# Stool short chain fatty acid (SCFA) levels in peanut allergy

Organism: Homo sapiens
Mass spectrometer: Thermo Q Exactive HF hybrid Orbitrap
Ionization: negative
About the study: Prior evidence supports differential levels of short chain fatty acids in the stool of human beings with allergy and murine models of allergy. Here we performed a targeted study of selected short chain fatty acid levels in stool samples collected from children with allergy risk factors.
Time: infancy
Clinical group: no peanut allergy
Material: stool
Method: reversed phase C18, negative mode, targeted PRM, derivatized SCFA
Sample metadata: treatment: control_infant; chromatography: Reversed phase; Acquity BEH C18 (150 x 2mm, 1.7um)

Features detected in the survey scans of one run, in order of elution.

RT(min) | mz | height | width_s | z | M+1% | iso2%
4.28 | 221.1041 | 1.2e4 | 3 | - | - | -
4.28 | 324.8588 | 1.1e4 | 2 | - | - | -
4.28 | 227.9665 | 1.0e4 | 2 | - | - | -
4.28 | 236.8777 | 1.4e4 | 2 | - | - | -
4.28 | 340.8546 | 1.2e4 | 2 | - | - | -
4.28 | 300.9023 | 1.1e4 | 2 | - | - | -
4.29 | 309.8703 | 1.7e4 | 20 | - | - | -
4.29 | 272.0792 | 1.4e4 | 2 | - | - | -
4.29 | 216.9186 | 1.4e4 | 18 | - | - | -
4.29 | 215.0683 | 1.3e4 | 2 | - | - | -
4.29 | 330.8994 | 1.2e4 | 2 | - | - | -
4.30 | 316.9480 | 1.9e4 | 12 | - | - | -
4.30 | 161.0559 | 1.6e4 | 10 | - | - | -
4.30 | 200.0228 | 1.4e4 | 5 | - | - | -
4.30 | 210.9401 | 1.9e4 | 25 | - | - | -
4.30 | 250.0582 | 1.3e4 | 5 | - | - | -
4.30 | 163.0257 | 1.4e4 | 5 | - | - | -
4.30 | 312.7315 | 1.2e4 | 7 | - | - | -
4.31 | 182.9211 | 3.4e4 | 14 | - | - | -
4.31 | 222.0882 | 1.1e4 | 3 | - | - | -
4.31 | 304.1054 | 1.4e4 | 7 | - | - | -
4.32 | 257.9582 | 1.5e4 | 10 | - | - | -
4.32 | 312.0952 | 1.4e4 | 6 | - | - | -
4.32 | 316.1164 | 1.2e4 | 3 | - | - | -
4.32 | 170.0119 | 1.2e4 | 3 | - | - | -
4.32 | 271.0686 | 1.1e4 | 1 | - | - | -
4.32 | 151.0697 | 1.1e4 | 4 | - | - | -
4.32 | 225.9555 | 1.1e4 | 2 | - | - | -
4.33 | 199.0832 | 1.3e4 | 3 | - | - | -
4.33 | 204.9348 | 1.4e4 | 22 | - | - | -
4.33 | 156.0487 | 1.1e4 | 3 | - | - | -
4.34 | 198.8848 | 2.2e4 | 25 | - | - | -
4.34 | 229.9159 | 1.2e4 | 2 | - | - | -
4.34 | 259.8613 | 1.4e4 | 8 | - | - | -
4.34 | 244.8505 | 1.3e4 | 2 | - | - | -
4.34 | 181.8994 | 1.1e4 | 2 | - | - | -
4.35 | 233.1043 | 1.1e4 | 2 | - | - | -
4.36 | 167.8359 | 2.2e4 | 18 | - | - | -
4.36 | 159.9810 | 1.4e4 | 2 | - | - | -
4.36 | 190.8879 | 1.3e4 | 5 | - | - | -
4.37 | 259.8163 | 2.6e4 | 29 | - | - | -
4.37 | 190.9747 | 1.6e4 | 5 | - | - | -
4.37 | 314.1010 | 1.3e4 | 3 | - | - | -
4.38 | 169.8329 | 1.8e4 | 17 | - | - | -
4.38 | 323.1111 | 2.5e4 | 16 | - | - | -
4.39 | 158.0562 | 2.3e4 | 4 | - | - | -
4.39 | 309.0956 | 1.6e4 | 4 | - | - | -
4.39 | 252.1103 | 1.5e4 | 4 | - | - | -
4.39 | 152.0014 | 1.4e4 | 3 | - | - | -
4.39 | 324.0951 | 1.3e4 | 3 | - | - | -
4.39 | 202.0466 | 1.3e4 | 2 | - | - | -
4.39 | 263.1152 | 1.7e4 | 8 | - | - | -
4.39 | 195.0599 | 1.2e4 | 3 | - | - | -
4.40 | 269.0796 | 1.4e4 | 2 | - | - | -
4.40 | 188.0672 | 1.9e4 | 8 | - | - | -
4.40 | 406.2576 | 1.8e4 | 6 | - | - | -
4.40 | 172.0357 | 1.3e4 | 7 | - | - | -
4.41 | 273.8775 | 1.4e4 | 3 | - | - | -
4.41 | 235.0474 | 1.3e4 | 3 | - | - | -
4.42 | 171.9571 | 1.7e4 | 23 | - | - | -
4.42 | 161.0557 | 1.6e4 | 5 | - | - | -
4.42 | 235.0948 | 2.1e4 | 4 | - | - | -
4.42 | 199.0729 | 1.8e4 | 4 | - | - | -
4.43 | 222.0882 | 1.9e4 | 9 | - | - | -
4.43 | 188.0673 | 2.3e4 | 7 | - | - | -
4.43 | 172.0720 | 1.7e4 | 17 | - | - | -
4.43 | 279.0737 | 1.7e4 | 7 | - | - | -
4.43 | 179.0648 | 1.6e4 | 9 | - | - | -
4.44 | 229.0497 | 3.7e4 | 58 | - | - | -
4.44 | 199.0388 | 2.2e4 | 70 | - | - | -
4.44 | 206.0335 | 2.1e4 | 25 | - | - | -
4.44 | 211.0389 | 2.0e4 | 18 | - | - | -
4.44 | 151.0697 | 1.7e4 | 7 | - | - | -
4.44 | 214.0388 | 1.4e4 | 6 | - | - | -
4.44 | 257.9582 | 1.4e4 | 8 | - | - | -
4.44 | 190.8810 | 1.3e4 | 2 | - | - | -
4.44 | 155.0090 | 2.2e4 | 25 | - | - | -
4.44 | 333.0956 | 2.0e4 | 43 | - | - | -
4.44 | 291.1215 | 1.8e4 | 1 | - | - | -
4.44 | 199.0833 | 1.5e4 | 6 | - | - | -
4.45 | 171.9571 | 1.7e4 | 9 | - | - | -
4.45 | 201.0892 | 1.6e4 | 3 | - | - | -
4.45 | 187.0381 | 1.4e4 | 2 | - | - | -
4.46 | 151.0140 | 3.4e4 | 44 | - | - | -
4.46 | 294.9535 | 1.8e4 | 2 | - | - | -
4.46 | 320.1003 | 1.6e4 | 2 | - | - | -
4.47 | 338.1110 | 2.9e4 | 9 | - | - | -
4.47 | 195.0018 | 1.9e4 | 28 | - | - | -
4.47 | 203.0337 | 1.6e4 | 7 | - | - | -
4.47 | 204.0355 | 1.4e4 | 2 | - | - | -
4.47 | 190.9748 | 1.3e4 | 1 | - | - | -
4.47 | 255.1100 | 1.3e4 | 2 | - | - | -
4.47 | 169.8328 | 1.7e4 | 3 | - | - | -
4.47 | 267.1003 | 1.7e4 | 2 | - | - | -
4.47 | 199.0732 | 1.6e4 | 5 | - | - | -
4.47 | 215.0419 | 1.8e4 | 18 | - | - | -
4.47 | 228.0987 | 1.5e4 | 2 | - | - | -
4.47 | 186.0248 | 1.3e4 | 7 | - | - | -
4.48 | 215.0338 | 2.5e4 | 53 | - | - | -
4.48 | 203.0685 | 1.8e4 | 2 | - | - | -
4.48 | 193.0362 | 1.8e4 | 3 | - | - | -
4.48 | 214.0388 | 1.7e4 | 8 | - | - | -
4.48 | 318.0957 | 1.6e4 | 4 | - | - | -
4.48 | 211.0737 | 1.6e4 | 3 | - | - | -
4.48 | 347.1112 | 1.6e4 | 6 | - | - | -
4.48 | 162.0495 | 1.4e4 | 5 | - | - | -
4.48 | 202.0830 | 1.4e4 | 2 | - | - | -
4.48 | 209.0176 | 1.9e4 | 25 | - | - | -
4.49 | 173.0197 | 2.4e4 | 34 | - | - | -
4.49 | 161.0559 | 2.0e4 | 5 | - | - | -
4.49 | 235.0474 | 1.4e4 | 2 | - | - | -
4.49 | 221.0790 | 1.4e4 | 1 | - | - | -
4.49 | 158.0562 | 3.2e4 | 4 | - | - | -
4.49 | 257.1158 | 1.6e4 | 9 | - | - | -
4.49 | 286.0948 | 1.5e4 | 2 | - | - | -
4.49 | 310.1161 | 1.4e4 | 4 | - | - | -
4.50 | 267.1101 | 1.7e4 | 9 | - | - | -
4.50 | 216.8299 | 1.5e4 | 5 | - | - | -
4.50 | 270.1000 | 1.5e4 | 3 | - | - | -
4.50 | 204.0411 | 1.4e4 | 3 | - | - | -
4.50 | 226.0580 | 1.6e4 | 7 | - | - | -
4.50 | 190.8810 | 1.3e4 | 2 | - | - | -
4.50 | 163.0272 | 1.7e4 | 11 | - | - | -
4.50 | 238.9316 | 1.7e4 | 5 | - | - | -
4.50 | 269.1159 | 1.6e4 | 4 | - | - | -
4.50 | 269.0795 | 1.5e4 | 2 | - | - | -
4.50 | 246.8865 | 1.5e4 | 4 | - | - | -
4.51 | 171.9331 | 4.1e4 | 32 | - | - | -
4.51 | 238.0580 | 3.0e4 | 51 | - | - | -
4.51 | 150.9460 | 1.8e4 | 8 | - | - | -
4.51 | 273.0744 | 1.4e4 | 3 | - | - | -
4.51 | 203.0337 | 1.9e4 | 6 | - | - | -
4.51 | 233.1043 | 1.8e4 | 8 | - | - | -
4.52 | 172.0357 | 1.6e4 | 4 | - | - | -
4.52 | 306.1210 | 1.4e4 | 2 | - | - | -
4.52 | 231.0524 | 1.3e4 | 3 | - | - | -
4.52 | 283.1051 | 1.6e4 | 2 | - | - | -
4.53 | 281.0893 | 2.9e4 | 37 | - | - | -
4.53 | 161.0556 | 1.6e4 | 1 | - | - | -
4.53 | 228.0988 | 1.4e4 | 2 | - | - | -
4.54 | 328.9041 | 1.5e4 | 3 | - | - | -
4.54 | 188.0670 | 2.2e4 | 3 | - | - | -
4.54 | 191.9458 | 1.8e4 | 2 | - | - | -
4.54 | 203.0685 | 1.7e4 | 2 | - | - | -
4.54 | 210.9401 | 1.5e4 | 2 | - | - | -
4.54 | 285.0841 | 1.5e4 | 2 | - | - | -
4.54 | 227.0420 | 1.5e4 | 3 | - | - | -
4.54 | 161.0559 | 2.2e4 | 5 | - | - | -
4.54 | 188.0824 | 1.7e4 | 3 | - | - | -
4.54 | 202.0467 | 1.5e4 | 3 | - | - | -
4.54 | 160.0144 | 1.4e4 | 2 | - | - | -
4.54 | 201.0891 | 1.4e4 | 2 | - | - | -
4.54 | 330.0960 | 1.2e4 | 2 | - | - | -
4.55 | 167.8359 | 1.6e4 | 2 | - | - | -
4.56 | 158.0562 | 2.8e4 | 4 | - | - | -
4.56 | 288.9367 | 1.7e4 | 8 | - | - | -
4.56 | 322.1159 | 2.1e4 | 13 | - | - | -
4.57 | 375.8439 | 1.4e4 | 4 | - | - | -
4.57 | 226.0468 | 3.2e4 | 38 | - | - | -
4.57 | 214.0466 | 2.8e4 | 48 | - | - | -
4.57 | 268.0689 | 2.6e4 | 39 | - | - | -
4.57 | 288.0743 | 1.6e4 | 4 | - | - | -
4.57 | 232.9444 | 1.4e4 | 7 | - | - | -
4.58 | 229.9159 | 1.9e4 | 5 | - | - | -
4.59 | 303.0850 | 2.7e4 | 45 | - | - | -
4.59 | 183.0881 | 1.8e4 | 6 | - | - | -
4.59 | 171.0403 | 5.2e4 | 48 | - | - | -
4.59 | 222.0629 | 5.0e4 | 54 | - | - | -
4.59 | 264.0740 | 4.8e4 | 55 | - | - | -
4.59 | 155.0565 | 4.6e4 | 59 | - | - | -
4.59 | 159.0402 | 4.6e4 | 48 | - | - | -
4.59 | 184.0358 | 4.4e4 | 49 | - | - | -
4.59 | 165.0297 | 4.2e4 | 50 | - | - | -
4.59 | 213.0627 | 4.1e4 | 47 | - | - | -
4.59 | 276.0740 | 4.0e4 | 42 | - | - | -
4.59 | 264.1105 | 3.6e4 | 53 | - | - | -
4.59 | 282.0845 | 3.5e4 | 57 | - | - | -
4.59 | 169.0247 | 3.5e4 | 43 | - | - | -
4.59 | 317.1005 | 3.4e4 | 41 | - | - | -
4.59 | 223.0471 | 3.2e4 | 26 | - | - | -
4.59 | 279.0848 | 3.1e4 | 53 | - | - | -
4.59 | 272.0793 | 2.9e4 | 31 | - | - | -
4.59 | 200.0228 | 2.8e4 | 41 | - | - | -
4.59 | 222.0882 | 2.6e4 | 43 | - | - | -
4.59 | 193.0362 | 2.6e4 | 22 | - | - | -
4.59 | 252.1103 | 2.4e4 | 61 | - | - | -
4.59 | 174.0514 | 2.4e4 | 37 | - | - | -
4.59 | 240.0626 | 2.4e4 | 48 | - | - | -
4.59 | 238.0832 | 2.3e4 | 21 | - | - | -
4.59 | 279.0737 | 2.3e4 | 16 | - | - | -
4.59 | 250.0581 | 2.2e4 | 46 | - | - | -
4.59 | 286.0949 | 2.0e4 | 6 | - | - | -
4.59 | 218.0569 | 1.9e4 | 2 | - | - | -
4.59 | 221.0789 | 1.9e4 | 5 | - | - | -
4.59 | 270.0999 | 1.9e4 | 4 | - | - | -
4.59 | 204.0410 | 1.8e4 | 4 | - | - | -
4.59 | 192.0602 | 1.7e4 | 2 | - | - | -
4.59 | 228.0988 | 1.7e4 | 2 | - | - | -
4.59 | 277.0943 | 1.7e4 | 3 | - | - | -
4.59 | 204.0355 | 1.6e4 | 5 | - | - | -
4.59 | 348.1065 | 1.6e4 | 3 | - | - | -
4.59 | 307.0800 | 1.5e4 | 5 | - | - | -
4.59 | 215.0572 | 5.1e4 | 51 | - | - | -
4.59 | 176.0225 | 4.4e4 | 55 | - | - | -
4.59 | 301.1057 | 3.6e4 | 53 | - | - | -
4.59 | 216.0624 | 2.9e4 | 49 | - | - | -
4.59 | 180.0520 | 2.8e4 | 44 | - | - | -
4.59 | 270.0847 | 2.7e4 | 31 | - | - | -
4.59 | 188.0666 | 2.5e4 | 3 | - | - | -
4.59 | 291.1214 | 2.4e4 | 45 | - | - | -
4.59 | 265.0583 | 2.3e4 | 32 | - | - | -
4.59 | 310.1159 | 2.1e4 | 9 | - | - | -
4.59 | 318.0958 | 2.1e4 | 10 | - | - | -
4.59 | 261.0995 | 1.8e4 | 4 | - | - | -
4.59 | 160.0144 | 1.8e4 | 4 | - | - | -
4.59 | 238.9316 | 1.7e4 | 4 | - | - | -
4.59 | 216.8300 | 1.6e4 | 2 | - | - | -
4.59 | 151.0697 | 1.5e4 | 7 | - | - | -
4.59 | 237.9302 | 1.5e4 | 3 | - | - | -
4.60 | 246.9421 | 2.3e4 | 39 | - | - | -
4.60 | 253.0943 | 4.9e4 | 51 | - | - | -
4.60 | 153.0773 | 3.3e4 | 41 | - | - | -
4.60 | 308.1002 | 3.1e4 | 40 | - | - | -
4.60 | 294.1211 | 1.8e4 | 3 | - | - | -
4.60 | 299.1002 | 1.7e4 | 5 | - | - | -
4.60 | 186.0248 | 1.6e4 | 6 | - | - | -
4.60 | 295.0797 | 1.6e4 | 3 | - | - | -
4.60 | 262.0585 | 1.5e4 | 4 | - | - | -
4.61 | 236.9290 | 2.9e4 | 1 | - | - | -
4.61 | 227.0421 | 1.6e4 | 5 | - | - | -
4.61 | 230.0417 | 1.5e4 | 3 | - | - | -
4.62 | 267.0737 | 4.0e4 | 36 | - | - | -
4.62 | 230.0782 | 2.9e4 | 38 | - | - | -
4.62 | 150.0300 | 2.4e4 | 17 | - | - | -
4.62 | 199.0468 | 2.4e4 | 57 | - | - | -
4.62 | 167.0647 | 2.2e4 | 47 | - | - | -
4.62 | 360.1067 | 1.5e4 | 2 | - | - | -
4.62 | 310.0796 | 1.5e4 | 2 | - | - | -
4.62 | 328.9039 | 1.3e4 | 2 | - | - | -
4.62 | 290.0898 | 4.1e4 | 47 | - | - | -
4.62 | 241.0578 | 3.5e4 | 43 | - | - | -
4.62 | 235.0474 | 1.7e4 | 11 | - | - | -
4.63 | 324.0951 | 1.7e4 | 11 | - | - | -
4.63 | 167.8359 | 1.5e4 | 3 | - | - | -
4.63 | 211.0469 | 3.9e4 | 55 | - | - | -
4.63 | 254.0896 | 3.6e4 | 49 | - | - | -
4.64 | 163.0505 | 4.8e4 | 52 | - | - | -
4.64 | 294.0847 | 3.7e4 | 43 | - | - | -
4.64 | 228.0624 | 3.7e4 | 48 | - | - | -
4.64 | 291.0850 | 3.5e4 | 42 | - | - | -
4.64 | 196.0359 | 3.4e4 | 42 | - | - | -
4.64 | 158.0562 | 3.2e4 | 4 | - | - | -
4.64 | 183.0404 | 3.1e4 | 49 | - | - | -
4.64 | 306.0847 | 2.9e4 | 36 | - | - | -
4.64 | 261.0741 | 2.8e4 | 44 | - | - | -
4.64 | 257.0894 | 2.8e4 | 53 | - | - | -
4.64 | 181.0360 | 2.6e4 | 37 | - | - | -
4.64 | 242.0781 | 2.6e4 | 42 | - | - | -
4.64 | 323.1111 | 2.5e4 | 25 | - | - | -
4.64 | 241.0499 | 2.3e4 | 56 | - | - | -
4.64 | 286.0948 | 2.2e4 | 4 | - | - | -
4.64 | 265.1056 | 2.2e4 | 43 | - | - | -
4.64 | 320.1002 | 2.2e4 | 18 | - | - | -
4.64 | 161.0556 | 2.0e4 | 2 | - | - | -
4.64 | 226.9273 | 2.0e4 | 77 | - | - | -
4.64 | 284.1003 | 2.0e4 | 33 | - | - | -
4.64 | 156.0770 | 1.8e4 | 10 | - | - | -
4.64 | 204.0411 | 1.8e4 | 2 | - | - | -
4.64 | 199.9809 | 1.7e4 | 5 | - | - | -
4.64 | 208.0360 | 1.7e4 | 9 | - | - | -
4.64 | 271.1051 | 1.6e4 | 9 | - | - | -
4.64 | 353.8964 | 1.5e4 | 2 | - | - | -
4.64 | 206.0758 | 1.4e4 | 2 | - | - | -
4.64 | 252.0739 | 4.6e4 | 53 | - | - | -
4.64 | 249.0630 | 4.4e4 | 36 | - | - | -
4.64 | 224.0787 | 4.3e4 | 54 | - | - | -
4.64 | 243.0735 | 3.1e4 | 50 | - | - | -
4.64 | 163.0254 | 2.8e4 | 31 | - | - | -
4.64 | 245.0681 | 2.7e4 | 45 | - | - | -
4.64 | 280.0689 | 2.5e4 | 43 | - | - | -
4.64 | 152.0014 | 1.8e4 | 22 | - | - | -
4.64 | 307.0798 | 1.8e4 | 3 | - | - | -
4.64 | 284.0901 | 1.7e4 | 7 | - | - | -
4.64 | 218.0569 | 1.6e4 | 4 | - | - | -
4.64 | 295.0797 | 1.6e4 | 4 | - | - | -
4.64 | 374.1223 | 1.6e4 | 2 | - | - | -
4.65 | 253.0580 | 3.3e4 | 40 | - | - | -
4.65 | 295.1050 | 2.8e4 | 9 | - | - | -
4.65 | 285.0842 | 2.0e4 | 7 | - | - | -
4.65 | 254.0784 | 1.6e4 | 5 | - | - | -
4.65 | 315.1215 | 2.5e4 | 45 | - | - | -
4.65 | 315.0852 | 1.6e4 | 4 | - | - | -
4.66 | 161.0555 | 2.1e4 | 4 | - | - | -
4.66 | 173.0228 | 2.0e4 | 9 | - | - | -
4.66 | 296.1002 | 3.0e4 | 31 | - | - | -
4.66 | 313.1058 | 2.1e4 | 12 | - | - | -
4.66 | 290.1010 | 2.0e4 | 5 | - | - | -
4.66 | 194.9269 | 1.9e4 | 5 | - | - | -
4.66 | 231.0524 | 1.9e4 | 4 | - | - | -
4.66 | 294.1210 | 1.9e4 | 5 | - | - | -
4.66 | 326.1010 | 1.8e4 | 5 | - | - | -
4.66 | 288.0743 | 1.8e4 | 3 | - | - | -
4.67 | 259.8164 | 1.5e4 | 2 | - | - | -
4.67 | 188.9123 | 4.2e4 | 39 | - | - | -
4.67 | 188.0669 | 2.0e4 | 4 | - | - | -
4.67 | 226.0580 | 1.8e4 | 13 | - | - | -
4.67 | 165.0187 | 1.8e4 | 2 | - | - | -
4.67 | 205.0840 | 1.5e4 | 3 | - | - | -
4.68 | 303.1213 | 2.7e4 | 75 | - | - | -
4.68 | 302.1009 | 2.6e4 | 64 | - | - | -
4.68 | 175.0272 | 2.6e4 | 52 | - | - | -
4.68 | 222.0519 | 2.4e4 | 44 | - | - | -
4.68 | 179.0648 | 1.9e4 | 31 | - | - | -
4.68 | 235.9443 | 1.8e4 | 4 | - | - | -
4.68 | 216.9368 | 1.6e4 | 4 | - | - | -
4.68 | 172.0357 | 1.5e4 | 3 | - | - | -
4.68 | 312.0952 | 1.9e4 | 20 | - | - | -
4.68 | 259.0838 | 1.8e4 | 2 | - | - | -
4.68 | 191.9457 | 1.7e4 | 9 | - | - | -
4.68 | 194.0930 | 1.7e4 | 7 | - | - | -
4.68 | 182.8994 | 1.6e4 | 4 | - | - | -
4.69 | 186.0436 | 1.8e4 | 8 | - | - | -
4.69 | 173.0827 | 5.1e4 | 76 | - | - | -
4.69 | 274.0949 | 4.5e4 | 54 | - | - | -
4.69 | 198.9968 | 2.6e4 | 46 | - | - | -
4.69 | 332.1116 | 2.5e4 | 65 | - | - | -
4.69 | 150.0300 | 1.8e4 | 2 | - | - | -
4.69 | 171.9572 | 1.7e4 | 2 | - | - | -
4.69 | 320.1115 | 1.5e4 | 2 | - | - | -
4.70 | 151.0253 | 2.6e4 | 53 | - | - | -
4.70 | 331.1163 | 2.6e4 | 39 | - | - | -
4.70 | 236.0676 | 1.9e4 | 11 | - | - | -
4.70 | 202.0386 | 5.1e4 | 56 | - | - | -
4.70 | 227.0785 | 4.8e4 | 44 | - | - | -
4.70 | 277.1056 | 4.1e4 | 52 | - | - | -
4.70 | 246.0632 | 3.9e4 | 46 | - | - | -
4.70 | 192.0521 | 3.9e4 | 54 | - | - | -
4.70 | 299.0900 | 2.6e4 | 51 | - | - | -
4.70 | 273.0743 | 2.2e4 | 42 | - | - | -
4.70 | 218.0336 | 2.0e4 | 21 | - | - | -
4.70 | 214.0388 | 2.0e4 | 3 | - | - | -
4.70 | 151.0697 | 2.0e4 | 33 | - | - | -
4.70 | 197.0561 | 1.9e4 | 7 | - | - | -
4.70 | 218.0569 | 1.9e4 | 3 | - | - | -
4.70 | 358.1273 | 1.8e4 | 6 | - | - | -
4.70 | 192.0602 | 1.8e4 | 7 | - | - | -
4.70 | 158.0715 | 1.7e4 | 3 | - | - | -
4.70 | 261.0995 | 1.7e4 | 3 | - | - | -
4.71 | 259.8162 | 1.4e4 | 3 | - | - | -
4.71 | 229.9368 | 2.0e4 | 5 | - | - | -
4.72 | 187.0386 | 2.1e4 | 26 | - | - | -
4.72 | 172.8672 | 1.6e4 | 7 | - | - | -
4.73 | 161.0558 | 2.2e4 | 5 | - | - | -
4.73 | 251.0898 | 2.1e4 | 19 | - | - | -
4.73 | 201.8016 | 2.0e4 | 4 | - | - | -
4.73 | 182.8994 | 2.0e4 | 2 | - | - | -
4.74 | 166.0250 | 5.1e4 | 48 | - | - | -
4.74 | 305.1006 | 4.0e4 | 53 | - | - | -
4.74 | 255.0736 | 3.9e4 | 45 | - | - | -
4.74 | 182.9211 | 2.1e4 | 18 | - | - | -
4.74 | 280.1053 | 3.8e4 | 49 | - | - | -
4.74 | 203.0684 | 2.3e4 | 52 | - | - | -
4.74 | 231.0524 | 1.9e4 | 3 | - | - | -
4.74 | 171.0768 | 1.7e4 | 3 | - | - | -
4.74 | 330.1324 | 1.7e4 | 4 | - | - | -
4.74 | 346.1271 | 1.7e4 | 9 | - | - | -
4.74 | 306.1210 | 1.7e4 | 3 | - | - | -
4.74 | 228.0987 | 1.6e4 | 3 | - | - | -
4.75 | 153.0409 | 4.6e4 | 54 | - | - | -
4.75 | 176.0651 | 3.2e4 | 63 | - | - | -
4.75 | 268.1054 | 3.0e4 | 30 | - | - | -
4.75 | 163.0086 | 2.7e4 | 41 | - | - | -
4.75 | 283.1051 | 2.1e4 | 11 | - | - | -
4.75 | 246.9421 | 2.0e4 | 6 | - | - | -
4.75 | 195.0599 | 1.8e4 | 7 | - | - | -
4.75 | 208.9344 | 1.8e4 | 14 | - | - | -
4.75 | 203.0337 | 1.8e4 | 11 | - | - | -
4.75 | 290.1010 | 1.8e4 | 8 | - | - | -
4.75 | 228.0523 | 1.6e4 | 9 | - | - | -
4.75 | 358.1272 | 1.5e4 | 2 | - | - | -
4.75 | 165.0186 | 1.5e4 | 2 | - | - | -
4.75 | 340.1166 | 1.4e4 | 3 | - | - | -
4.75 | 158.0561 | 3.7e4 | 4 | - | - | -
4.75 | 165.0491 | 3.5e4 | 55 | - | - | -
4.75 | 220.0725 | 3.1e4 | 48 | - | - | -
4.75 | 270.0999 | 2.6e4 | 12 | - | - | -
4.75 | 313.1058 | 2.5e4 | 42 | - | - | -
4.75 | 199.0833 | 2.4e4 | 52 | - | - | -
4.75 | 310.1060 | 2.2e4 | 7 | - | - | -
4.75 | 171.0305 | 2.0e4 | 4 | - | - | -
4.75 | 182.0468 | 2.0e4 | 4 | - | - | -
4.75 | 237.0894 | 1.9e4 | 8 | - | - | -
4.75 | 195.0018 | 1.8e4 | 7 | - | - | -
4.75 | 190.0809 | 1.8e4 | 9 | - | - | -
4.75 | 287.1264 | 1.8e4 | 12 | - | - | -
4.75 | 163.0697 | 1.7e4 | 2 | - | - | -
4.75 | 352.8539 | 1.7e4 | 6 | - | - | -
4.75 | 285.0841 | 1.5e4 | 2 | - | - | -
4.75 | 292.0691 | 1.5e4 | 4 | - | - | -
4.76 | 236.9294 | 3.1e4 | 14 | - | - | -
